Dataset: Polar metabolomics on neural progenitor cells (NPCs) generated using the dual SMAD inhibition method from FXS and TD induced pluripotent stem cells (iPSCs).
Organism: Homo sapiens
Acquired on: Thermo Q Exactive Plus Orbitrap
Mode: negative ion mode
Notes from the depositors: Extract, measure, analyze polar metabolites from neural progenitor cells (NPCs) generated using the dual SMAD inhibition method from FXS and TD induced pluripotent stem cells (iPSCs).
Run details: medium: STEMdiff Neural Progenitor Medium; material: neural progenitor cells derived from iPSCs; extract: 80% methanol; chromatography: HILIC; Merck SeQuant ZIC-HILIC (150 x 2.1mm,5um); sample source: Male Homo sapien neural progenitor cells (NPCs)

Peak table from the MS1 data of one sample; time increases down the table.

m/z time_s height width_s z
752.561 117 2.4e5 10 -
269.131 117 1.5e5 7 1
281.249 117 4.7e5 26 1
388.156 117 1.3e5 9 1
793.544 118 7.2e5 18 -
239.060 118 3.4e5 16 -
845.575 118 2.6e5 10 -
870.588 118 2.3e5 7 -
253.217 118 2.0e5 35 -
169.097 118 1.9e5 7 -
724.530 118 1.7e5 7 -
297.244 118 1.7e5 11 -
697.482 118 1.4e5 14 1
671.467 119 3.4e5 21 1
271.155 119 1.7e5 10 -
221.154 120 6.4e5 10 1
236.096 120 5.3e5 7 -
790.523 120 4.0e5 14 1
265.181 120 2.1e5 13 -
148.087 120 1.6e5 6 -
267.197 120 1.3e5 9 -
279.124 120 1.7e5 9 -
205.159 121 8.6e5 16 -
844.572 121 5.0e5 18 -
325.166 121 2.7e5 16 -
307.155 121 1.7e5 10 -
244.138 121 1.7e5 7 -
269.212 121 1.6e5 16 -
255.160 121 1.6e5 10 -
411.239 121 6.7e5 10 1
269.140 121 3.4e5 9 1
549.105 121 1.4e5 10 1
199.170 123 6.8e5 13 -
673.482 123 4.0e5 27 -
401.088 123 3.7e5 8 1
716.524 123 3.2e5 23 -
700.529 123 2.3e5 13 -
274.049 123 2.1e5 10 -
297.171 123 2.1e5 11 -
283.155 123 1.5e5 13 -
